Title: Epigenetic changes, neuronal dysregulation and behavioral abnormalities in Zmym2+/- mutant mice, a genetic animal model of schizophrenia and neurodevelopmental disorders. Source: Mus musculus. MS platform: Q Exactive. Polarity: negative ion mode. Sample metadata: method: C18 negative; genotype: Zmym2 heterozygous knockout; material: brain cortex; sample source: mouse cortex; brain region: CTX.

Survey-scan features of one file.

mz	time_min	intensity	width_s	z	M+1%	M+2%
288.987	0.85	1.1e6	3	-	-	-
523.056	0.85	4.2e5	3	-	-	-
433.038	0.85	3.3e5	2	-	-	-
350.072	0.85	3.2e5	2	-	-	-
336.887	0.85	6.7e5	4	-	-	-
238.891	0.85	6.7e5	3	-	-	-
341.943	0.85	4.1e5	2	-	-	-
347.025	0.85	3.5e5	2	-	-	-
226.996	0.86	1.3e6	2	-	-	-
420.021	0.86	1.0e6	2	-	-	-
174.013	0.86	8.6e5	6	-	-	-
380.895	0.86	6.4e5	2	-	-	-
213.078	0.86	6.4e5	5	-	-	-
372.081	0.86	4.6e5	2	-	-	-
414.041	0.86	4.3e5	2	-	-	-
502.029	0.86	4.0e5	3	-	-	-
121.029	0.86	3.6e5	5	-	-	-
478.872	0.86	3.6e5	3	-	-	-
329.060	0.86	3.5e5	2	-	-	-
349.965	0.86	3.0e5	2	-	-	-
230.007	0.86	2.8e6	2	-	-	-
425.080	0.86	2.7e6	2	1	19	-
251.989	0.86	2.5e6	2	-	-	-
99.009	0.86	1.9e6	3	-	-	-
287.049	0.86	1.7e6	2	-	-	-
373.065	0.86	1.7e6	2	1	14	-
257.077	0.86	1.0e6	2	-	-	-
431.090	0.86	7.3e5	1	-	-	-
731.102	0.86	7.2e5	2	-	-	-
373.054	0.86	6.5e5	2	-	-	-
297.070	0.86	6.0e5	2	-	-	-
288.083	0.86	5.9e5	2	-	-	-
335.042	0.86	5.6e5	1	-	-	-
524.011	0.86	4.0e5	2	-	-	-
162.893	0.86	3.9e5	3	-	-	-
251.979	0.86	3.5e5	1	-	-	-
263.070	0.86	3.2e5	2	-	-	-
159.894	0.86	3.1e5	2	-	-	-
404.054	0.87	1.7e6	2	1	12	-
254.015	0.87	1.5e6	2	-	-	-
535.117	0.87	1.5e6	3	1	24	-
404.043	0.87	1.5e6	2	1	31	-
272.088	0.87	1.3e6	2	-	-	-
327.056	0.87	1.1e6	2	-	-	-
254.034	0.87	1.1e6	2	-	-	-
426.035	0.87	1.0e6	2	-	-	-
633.125	0.87	1.0e6	2	-	-	-
404.130	0.87	9.3e5	2	-	-	-
133.027	0.87	7.7e5	2	-	-	-
395.047	0.87	7.5e5	2	-	-	-
392.059	0.87	7.3e5	2	-	-	-
203.067	0.87	6.8e5	2	-	-	-
279.052	0.87	6.3e5	1	-	-	-
247.057	0.87	5.7e5	2	-	-	-
260.088	0.87	5.6e5	2	-	-	-
345.022	0.87	5.3e5	2	-	-	-
233.077	0.87	4.7e5	2	-	-	-
368.059	0.87	4.7e5	2	-	-	-
185.056	0.87	4.7e5	2	-	-	-
293.044	0.87	4.4e5	2	-	-	-
179.056	0.87	4.2e5	1	-	-	-
318.094	0.87	3.9e5	2	-	-	-
236.004	0.87	3.5e5	2	-	-	-
371.947	0.87	3.5e5	2	-	-	-
365.930	0.87	3.2e5	2	-	-	-
165.040	0.87	2.2e6	2	-	-	-
566.105	0.87	1.8e6	3	1	22	-
304.078	0.87	1.3e6	2	-	-	-
233.006	0.87	1.1e6	2	-	-	-
105.019	0.87	1.1e6	2	-	-	-
281.051	0.87	1.1e6	2	-	-	-
187.072	0.87	1.0e6	2	-	-	-
261.072	0.87	9.6e5	3	-	-	-
233.047	0.87	9.0e5	1	-	-	-
75.008	0.87	7.7e5	2	-	-	-
263.040	0.87	7.6e5	2	-	-	-
119.035	0.87	7.4e5	3	-	-	-
476.074	0.87	7.1e5	2	-	-	-
536.094	0.87	7.0e5	2	-	-	-
807.098	0.87	6.2e5	3	-	-	-
328.058	0.87	5.8e5	2	-	-	-
304.060	0.87	5.5e5	3	-	-	-
829.079	0.87	5.0e5	2	-	-	-
229.046	0.87	4.9e5	2	-	-	-
145.062	0.87	3.6e5	2	-	-	-
390.115	0.87	3.3e5	2	-	-	-
445.085	0.88	6.3e5	2	-	-	-
217.082	0.88	5.8e5	2	-	-	-
505.106	0.88	4.9e5	3	-	-	-
534.133	0.88	3.4e5	2	-	-	-
208.983	0.88	4.4e5	2	-	-	-
193.035	0.88	3.4e5	2	-	-	-
236.023	0.88	6.9e5	2	-	-	-
781.141	0.88	3.8e5	2	-	-	-
214.071	0.88	3.6e5	3	-	-	-
711.116	0.89	7.3e5	3	-	-	-
348.970	0.89	6.9e5	5	-	-	-
302.099	0.89	5.6e5	2	-	-	-
378.971	0.89	4.5e5	4	-	-	-
406.064	0.89	2.4e6	1	-	-	-
293.999	0.89	2.1e6	1	-	-	-
444.032	0.89	1.8e6	2	-	-	-
401.050	0.89	1.1e6	2	-	-	-
231.032	0.89	1.0e6	1	-	-	-
273.966	0.89	6.8e5	1	-	-	-
363.033	0.89	5.5e5	2	-	-	-
391.976	0.89	5.5e5	1	-	-	-
456.052	0.89	5.2e5	1	-	-	-
268.915	0.89	4.5e5	3	-	-	-
293.990	0.89	3.9e5	1	-	-	-
360.971	0.89	3.6e5	3	-	-	-
401.928	0.89	3.6e5	2	-	-	-
560.139	0.90	2.6e6	2	-	-	-
473.080	0.90	1.9e6	2	-	-	-
393.043	0.90	1.7e6	2	-	-	-
388.064	0.90	1.1e6	2	-	-	-
290.087	0.90	1.0e6	2	-	-	-
72.993	0.90	7.0e5	2	-	-	-
275.021	0.90	6.3e5	1	-	-	-
507.886	0.90	6.1e5	2	-	-	-
210.028	0.90	3.3e5	2	-	-	-
538.117	0.90	2.3e6	2	-	-	-
71.013	0.90	1.8e6	3	-	-	-
196.894	0.90	1.8e6	3	-	-	-
504.051	0.90	1.6e6	2	-	-	-
145.014	0.90	1.5e6	4	-	-	-
258.038	0.90	1.4e6	2	-	-	-
178.884	0.90	1.4e6	2	-	-	-
170.046	0.90	7.7e5	2	-	-	-
175.037	0.91	2.2e6	2	-	-	-
639.009	0.91	1.9e6	2	-	-	-
188.056	0.91	1.8e6	2	-	-	-
253.050	0.91	1.8e6	2	-	-	-
404.059	0.91	1.5e6	2	-	-	-
230.990	0.91	1.3e6	2	-	-	-
349.053	0.91	1.2e6	1	-	-	-
736.986	0.91	1.2e6	3	-	-	-
715.003	0.91	1.1e6	1	-	-	-
533.101	0.91	1.0e6	2	-	-	-
103.003	0.91	9.2e5	3	-	-	-
97.959	0.91	7.8e5	3	-	-	-
174.946	0.91	6.9e5	3	-	-	-
639.764	0.91	6.8e5	3	-	-	-
174.349	0.91	6.5e5	1	-	-	-
598.137	0.91	5.8e5	1	-	-	-
282.038	0.91	5.6e5	3	-	-	-
226.012	0.91	2.9e6	2	-	-	-
98.956	0.91	2.6e6	3	-	-	-
163.024	0.91	2.5e6	2	-	-	-
579.072	0.91	2.5e6	2	-	-	-
617.027	0.91	2.3e6	2	-	-	-
362.050	0.91	2.2e6	2	-	-	-
368.999	0.91	2.2e6	2	-	-	-
424.965	0.91	2.1e6	2	-	-	-
80.963	0.91	2.1e6	2	-	-	-
447.817	0.91	2.1e6	2	-	-	-
461.046	0.91	1.9e6	2	-	-	-
536.067	0.91	1.7e6	2	-	-	-
469.059	0.91	1.6e6	2	-	-	-
586.853	0.91	1.6e6	2	-	-	-
779.080	0.91	1.5e6	1	-	-	-
650.928	0.91	1.5e6	1	-	-	-
541.033	0.91	1.5e6	2	-	-	-
223.001	0.91	1.4e6	2	-	-	-
462.921	0.91	1.4e6	2	-	-	-
526.995	0.91	1.4e6	2	-	-	-
525.018	0.91	1.2e6	2	-	-	-
599.016	0.91	1.1e6	2	-	-	-
320.062	0.91	1.1e6	2	-	-	-
587.017	0.91	1.1e6	1	-	-	-
593.087	0.91	1.1e6	2	-	-	-
560.897	0.91	1.0e6	2	-	-	-
261.037	0.91	1.0e6	2	-	-	-
379.027	0.91	1.0e6	2	-	-	-
336.015	0.91	1.0e6	2	-	-	-
436.965	0.91	1.0e6	2	-	-	-
530.066	0.91	1.0e6	2	-	-	-
541.787	0.91	9.9e5	3	-	-	-
431.036	0.91	9.8e5	2	-	-	-
801.818	0.91	9.6e5	2	-	-	-
605.864	0.91	8.2e5	2	-	-	-
337.853	0.91	8.0e5	3	-	-	-
561.142	0.91	6.5e5	2	-	-	-
535.035	0.91	5.4e5	3	-	-	-
503.057	0.91	4.9e5	2	-	-	-
178.940	0.92	2.2e6	2	-	-	-
112.040	0.92	1.6e6	2	-	-	-
609.869	0.92	1.5e6	2	-	-	-
443.811	0.92	1.5e6	3	-	-	-
239.034	0.92	1.4e6	2	-	-	-
323.028	0.92	1.2e6	3	-	-	-
101.024	0.92	1.1e6	3	-	-	-
470.046	0.92	1.1e6	2	-	-	-
298.023	0.92	1.1e6	2	-	-	-
361.017	0.92	1.1e6	2	-	-	-
268.983	0.92	1.1e6	2	-	-	-
85.029	0.92	1.0e6	2	-	-	-
522.941	0.92	1.0e6	2	-	-	-
505.072	0.92	9.5e5	1	-	-	-
294.927	0.92	8.5e5	2	-	-	-
